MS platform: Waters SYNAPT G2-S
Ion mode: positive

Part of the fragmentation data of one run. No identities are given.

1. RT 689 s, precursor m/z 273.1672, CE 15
{"mz_values": [273.166,231.104,230.093,227.128,215.118,186.013,180.080,154.906,151.092,148.087,141.051,137.067,123.845,122.059,120.079,118.158,118.034,111.080,111.068],
 "intensity_values": [100,31,61,41,27,78,70,35,72,57,41,49,72,50,29,31,57,29,41]}

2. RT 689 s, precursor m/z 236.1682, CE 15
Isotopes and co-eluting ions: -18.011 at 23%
{"mz_values": [236.165,222.106,210.072,178.101,177.106,177.074,176.864,172.087,156.067,150.098,149.867,144.081,131.137],
 "intensity_values": [30,30,42,23,23,33,32,29,100,33,61,56,23]}

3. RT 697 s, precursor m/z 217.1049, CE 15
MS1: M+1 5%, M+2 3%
{"mz_values": [217.103,201.123,200.104,186.079,176.115,176.097,170.097,165.122,162.101,150.087,136.091,136.020,122.874],
 "intensity_values": [42,32,52,28,82,30,64,32,100,36,40,72,56]}

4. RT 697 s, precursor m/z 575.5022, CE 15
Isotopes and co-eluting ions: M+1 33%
{"mz_values": [575.501,559.347,531.827,510.907,487.166,486.444,476.260,456.334,398.959,371.835,368.232,324.228,311.213,293.733,283.268,265.248,262.189,259.129,193.160,189.172,184.891,161.135,137.132,133.100,121.101,109.104,107.086,105.072],
 "intensity_values": [100,4,6,4,7,8,7,6,7,6,8,4,4,9,4,5,4,4,4,8,6,11,4,8,4,5,4,6]}

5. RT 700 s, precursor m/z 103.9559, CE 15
{"mz_values": [101.790],
 "intensity_values": [100]}

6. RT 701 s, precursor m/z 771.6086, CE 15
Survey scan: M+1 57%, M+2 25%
{"mz_values": [771.608,716.513,700.497,621.412,596.037,590.988,571.451,564.306,559.431,534.630,534.432,517.431,515.363,504.412,497.378,489.354,475.029,474.106,467.013,431.414,412.922,293.277,291.191,263.223,211.210,209.034,195.099,153.809],
 "intensity_values": [100,11,9,13,19,10,9,27,11,15,9,14,7,10,10,11,14,8,8,8,10,12,10,8,10,10,11,12]}

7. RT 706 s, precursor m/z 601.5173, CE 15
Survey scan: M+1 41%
{"mz_values": [601.518,565.915,534.211,490.739,453.493,450.189,402.801,376.217,341.058,329.214,317.837,265.251,263.228,181.163,175.151,163.149,145.099,136.127,135.118,121.098,110.103,109.103,108.089,106.075],
 "intensity_values": [100,3,4,4,3,3,4,3,3,7,4,4,3,10,5,4,3,3,7,4,4,5,4,3]}

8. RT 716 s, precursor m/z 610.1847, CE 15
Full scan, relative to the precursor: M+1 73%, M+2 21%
{"mz_values": [610.193,560.021,415.037,401.982,400.989,400.976,384.959,373.081,373.001,357.066,356.068,355.068,326.960,285.009,283.056,282.052,281.051,267.998,266.999,265.013,223.083,222.084,221.083,207.028,158.899,149.049,148.989,147.066],
 "intensity_values": [13,7,9,15,15,10,9,5,5,18,36,100,6,8,9,9,48,21,50,7,5,6,42,4,5,6,5,16]}

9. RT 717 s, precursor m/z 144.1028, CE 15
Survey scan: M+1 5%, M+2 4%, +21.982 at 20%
{"mz_values": [144.104,117.060,105.954,102.034],
 "intensity_values": [58,57,85,100]}

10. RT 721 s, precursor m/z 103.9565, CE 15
{"mz_values": [102.268],
 "intensity_values": [100]}

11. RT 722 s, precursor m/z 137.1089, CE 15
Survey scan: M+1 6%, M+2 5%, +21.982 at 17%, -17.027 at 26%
{"mz_values": [124.082,123.069,122.059,120.083,109.052],
 "intensity_values": [59,100,78,75,88]}

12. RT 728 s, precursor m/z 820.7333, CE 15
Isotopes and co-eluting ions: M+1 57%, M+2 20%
{"mz_values": [820.742,789.160,734.936,690.178,684.751,667.114,660.873,642.681,584.271,575.493,551.499,550.493,549.481,548.461,547.465,535.491,535.477,527.419,524.475,523.477,523.467,474.800,405.263,383.283,354.324,321.135,268.007,259.236],
 "intensity_values": [28,17,16,22,24,25,27,18,46,30,21,56,64,17,100,32,21,18,31,17,43,30,21,21,16,21,16,17]}

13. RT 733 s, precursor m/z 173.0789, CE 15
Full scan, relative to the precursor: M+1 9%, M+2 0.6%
{"mz_values": [158.100,150.103,145.079,142.065,129.072,127.052,118.067,116.064,106.066,104.050],
 "intensity_values": [68,79,49,34,100,79,87,30,32,47]}

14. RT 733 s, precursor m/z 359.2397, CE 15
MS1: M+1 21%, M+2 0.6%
{"mz_values": [359.240,357.186,330.153,313.195,287.762,276.840,235.034,146.090,145.098,141.013,126.091],
 "intensity_values": [100,4,5,5,3,5,7,6,6,3,3]}

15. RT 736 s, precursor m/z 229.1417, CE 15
{"mz_values": [229.144,213.111,189.115,188.121,184.087,179.047,174.129,171.090,162.099,162.090,158.108,148.087,147.078,144.082,141.102,132.064,108.081,106.068],
 "intensity_values": [100,53,64,76,38,79,86,58,66,66,60,51,97,74,41,61,53,91]}

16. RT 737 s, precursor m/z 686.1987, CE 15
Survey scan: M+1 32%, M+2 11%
{"mz_values": [638.096,539.066,476.006,431.085,429.088,402.973,357.066,356.069,344.020,343.015,342.020,342.009,341.025,341.016,326.138,325.983,283.050,281.047,268.996,251.746,223.083,222.083,221.086,221.082,208.033,207.034,205.053,147.066],
 "intensity_values": [17,15,17,77,15,23,33,42,18,75,100,15,53,15,19,16,23,35,19,28,24,19,20,25,39,24,15,26]}

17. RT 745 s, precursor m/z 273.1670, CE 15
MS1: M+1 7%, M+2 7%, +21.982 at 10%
{"mz_values": [273.168,271.153,254.090,247.078,230.154,224.141,218.168,216.178,204.134,190.113,189.111,183.076,174.114,153.106,149.106,148.111,146.098,133.023,123.046,121.087],
 "intensity_values": [100,34,67,38,45,79,43,85,34,34,36,45,53,34,54,43,65,70,36,43]}

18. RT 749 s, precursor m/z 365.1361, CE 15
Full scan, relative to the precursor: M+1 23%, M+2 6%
{"mz_values": [365.136,350.132,324.985,319.170,296.829,265.868,265.081,244.186,204.871,202.060,200.143,198.960],
 "intensity_values": [44,62,71,44,44,59,53,65,56,65,100,71]}

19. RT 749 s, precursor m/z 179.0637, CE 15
{"mz_values": [179.064,154.073,138.106,137.094,137.023,135.018,121.092,120.083],
 "intensity_values": [29,31,29,46,25,24,53,100]}

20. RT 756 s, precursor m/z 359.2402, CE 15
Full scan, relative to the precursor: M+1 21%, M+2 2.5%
{"mz_values": [359.239,356.335,348.024,339.066,328.880,313.192,294.165,286.146,286.139,275.708,267.042,255.068,248.099,242.284,198.121,190.157,188.145,158.931,136.904,133.997,129.036],
 "intensity_values": [100,14,10,7,7,14,5,3,9,7,7,12,5,5,5,6,9,11,11,14,9]}

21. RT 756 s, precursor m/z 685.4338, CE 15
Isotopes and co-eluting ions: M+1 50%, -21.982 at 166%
{"mz_values": [685.431,658.017,591.254,586.973,578.469,516.656,506.124,488.093,479.053,475.206,431.085,413.295,411.306,402.984,395.935,355.429,355.068,343.013,342.019,341.019,341.012,281.046,268.993,267.002,208.026,189.239,147.064,113.061],
 "intensity_values": [100,3,2,2,3,3,2,3,4,2,4,2,2,2,3,2,2,2,6,6,6,3,2,2,3,3,8,3]}

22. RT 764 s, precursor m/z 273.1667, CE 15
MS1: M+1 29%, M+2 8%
{"mz_values": [273.169,244.112,242.133,221.078,203.104,182.220,180.079,176.149,175.120,171.062,161.114,149.152,133.074,115.056,113.063],
 "intensity_values": [31,49,56,65,37,47,100,33,33,49,35,33,35,44,98]}

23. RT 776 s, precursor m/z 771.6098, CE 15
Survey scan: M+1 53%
{"mz_values": [771.618,771.601,758.633,748.697,717.673,705.384,697.789,678.970,633.366,607.611,588.994,547.472,546.453,517.419,497.372,452.008,419.306,402.976,355.073,349.262,310.286,308.060,209.155,195.097,177.163,166.053,119.083,115.033],
 "intensity_values": [43,100,23,10,11,15,21,12,17,11,34,12,18,12,10,24,14,13,12,13,16,15,15,12,18,10,13,10]}

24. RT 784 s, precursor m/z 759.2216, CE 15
{"mz_values": [688.250,683.079,505.112,503.104,446.292,418.031,416.007,400.987,355.079,343.017,341.020,341.008,328.972,326.964,283.052,283.041,282.051,281.055,281.048,279.077,224.087,223.081,223.042,222.083,221.086,149.043,147.065,135.057],
 "intensity_values": [16,28,25,37,22,13,26,28,69,17,100,21,27,34,38,13,78,56,89,15,15,27,13,21,47,32,21,14]}

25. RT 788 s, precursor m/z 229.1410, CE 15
{"mz_values": [229.137,216.140,213.114,209.006,189.110,189.023,182.049,178.873,176.104,175.041,168.215,161.042,156.954,152.952,151.041,148.089,148.072,135.118,134.138,128.061,118.039],
 "intensity_values": [19,23,26,30,17,21,25,28,26,24,29,24,17,16,30,100,17,27,35,30,22]}

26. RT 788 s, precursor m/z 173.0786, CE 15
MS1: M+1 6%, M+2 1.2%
{"mz_values": [161.080,158.097,157.093,147.092,146.094,144.083,133.078,130.065,124.877,108.059,103.055],
 "intensity_values": [41,78,100,84,48,43,41,70,38,62,43]}

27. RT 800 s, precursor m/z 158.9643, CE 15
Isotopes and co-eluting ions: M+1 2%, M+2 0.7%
{"mz_values": [146.087,144.081,144.075,143.075,142.045,115.059,106.880,105.048],
 "intensity_values": [90,48,65,57,100,61,48,52]}

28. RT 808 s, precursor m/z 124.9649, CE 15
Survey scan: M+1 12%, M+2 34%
{"mz_values": [124.086],
 "intensity_values": [100]}

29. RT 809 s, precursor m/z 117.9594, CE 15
{"mz_values": [118.089],
 "intensity_values": [100]}

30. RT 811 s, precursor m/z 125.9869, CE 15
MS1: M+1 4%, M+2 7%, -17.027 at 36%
{"mz_values": [105.441],
 "intensity_values": [100]}

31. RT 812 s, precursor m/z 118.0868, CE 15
{"mz_values": [118.083],
 "intensity_values": [100]}

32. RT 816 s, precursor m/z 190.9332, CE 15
{"mz_values": [170.915,153.906,148.987,116.930,109.968,107.047,101.953],
 "intensity_values": [34,100,38,41,39,98,25]}

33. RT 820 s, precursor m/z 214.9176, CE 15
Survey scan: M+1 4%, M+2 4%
{"mz_values": [205.134,188.859,173.057,149.008,142.913,136.931,134.956,133.934,133.929,132.955,130.941,129.074,124.159,117.934,116.934,114.966,105.056,102.016],
 "intensity_values": [8,7,14,7,20,12,11,13,26,16,13,13,32,12,100,9,8,13]}

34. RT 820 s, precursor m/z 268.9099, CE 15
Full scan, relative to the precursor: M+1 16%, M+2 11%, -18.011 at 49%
{"mz_values": [264.799,252.823,245.894,242.216,226.906,210.883,198.931,198.090,187.884,187.004,182.935,181.915,176.887,168.215,167.871,166.897,164.925,157.938,156.890,153.915,150.103,149.907,141.020,140.916,135.902,126.900,124.064,106.064],
 "intensity_values": [28,23,28,33,33,100,74,42,32,24,28,30,23,30,54,23,43,32,58,46,55,30,28,25,30,33,38,30]}

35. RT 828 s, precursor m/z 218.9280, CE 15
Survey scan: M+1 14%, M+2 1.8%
{"mz_values": [188.871,169.872,166.125,158.968,158.900,158.157,156.974,150.917,149.907,146.945,143.076,140.962,138.963,136.932,134.849,133.920,133.913,121.013,120.953,118.921,117.930,116.952,112.955,102.046],
 "intensity_values": [15,33,12,12,18,48,38,18,35,13,19,15,62,13,18,14,43,27,60,100,22,13,12,48]}

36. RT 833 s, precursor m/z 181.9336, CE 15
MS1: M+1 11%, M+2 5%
{"mz_values": [149.904,141.074,140.085,127.885,125.002,120.951,100.957],
 "intensity_values": [61,68,54,50,100,59,54]}

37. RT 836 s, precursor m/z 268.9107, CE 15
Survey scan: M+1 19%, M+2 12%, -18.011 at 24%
{"mz_values": [262.776,258.858,256.925,255.246,254.861,230.753,211.877,210.882,195.880,189.948,186.177,182.934,181.166,173.872,169.921,169.797,167.878,164.920,159.877,157.890,155.858,154.894,149.924,149.904,148.923,140.960,132.904,126.006],
 "intensity_values": [43,20,20,53,40,20,47,100,35,24,21,32,26,47,28,21,37,28,68,34,35,32,33,44,21,26,57,33]}

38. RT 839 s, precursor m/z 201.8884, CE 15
{"mz_values": [200.061,191.164,176.898,167.916,132.905,122.940,116.932],
 "intensity_values": [78,38,100,65,91,62,43]}

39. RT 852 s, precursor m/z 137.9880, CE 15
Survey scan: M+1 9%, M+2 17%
{"mz_values": [121.321,102.726],
 "intensity_values": [71,100]}

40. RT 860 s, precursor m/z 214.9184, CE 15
{"mz_values": [180.991,156.089,155.862,149.908,136.932,118.919,116.934],
 "intensity_values": [19,35,26,22,19,100,20]}

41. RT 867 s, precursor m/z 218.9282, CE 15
{"mz_values": [217.092,179.951,174.908,171.868,158.971,156.041,154.901,153.908,151.922,150.917,145.950,138.932,136.930,133.914,133.909,133.103,132.904,126.914,121.063,120.951,118.919,116.048,111.959,111.892,107.974],
 "intensity_values": [32,33,95,33,64,36,100,28,31,51,28,54,89,49,36,100,72,41,28,36,48,25,25,51,44]}

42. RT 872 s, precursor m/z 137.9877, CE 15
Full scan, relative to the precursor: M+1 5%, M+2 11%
{"mz_values": [124.257,117.008,116.006,111.008,110.615],
 "intensity_values": [37,39,42,100,43]}

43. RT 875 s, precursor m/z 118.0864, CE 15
{"mz_values": [118.090],
 "intensity_values": [100]}

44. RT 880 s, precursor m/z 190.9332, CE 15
{"mz_values": [185.951,159.875,158.168,152.982,151.102,150.920,150.915,150.048,148.112,147.915,145.945,142.903,139.962,134.940,132.904,131.003,124.952,113.950,107.051],
 "intensity_values": [27,28,35,20,33,28,58,27,29,47,28,77,48,32,100,28,32,19,21]}

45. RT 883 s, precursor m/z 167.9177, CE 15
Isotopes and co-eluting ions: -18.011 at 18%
{"mz_values": [166.195,156.982,151.963,149.099,124.976,116.933,112.956],
 "intensity_values": [85,35,39,57,100,33,48]}

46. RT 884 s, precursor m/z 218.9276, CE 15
{"mz_values": [202.094,180.892,175.041,168.926,164.936,151.923,150.917,150.912,149.935,149.907,148.939,139.962,136.931,133.910,132.904,132.897,118.920,115.055],
 "intensity_values": [32,28,34,25,56,100,19,32,28,42,62,56,64,26,46,28,56,30]}

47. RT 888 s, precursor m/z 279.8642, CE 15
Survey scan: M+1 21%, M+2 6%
{"mz_values": [229.869,221.949,221.902,213.882,213.073,210.927,209.876,206.870,204.835,201.047,200.197,199.853,199.033,198.931,189.935,188.874,185.931,182.938,181.881,180.917,175.955,173.054,172.896,167.913,166.945,152.903,150.985,123.078],
 "intensity_values": [20,31,48,62,22,17,73,28,56,100,21,40,21,19,24,15,19,28,15,17,35,19,18,15,19,25,15,18]}

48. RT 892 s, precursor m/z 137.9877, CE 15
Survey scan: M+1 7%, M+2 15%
{"mz_values": [133.894],
 "intensity_values": [100]}

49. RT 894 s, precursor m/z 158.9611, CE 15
{"mz_values": [133.932,130.215,127.295,118.043,112.430],
 "intensity_values": [70,91,100,48,64]}
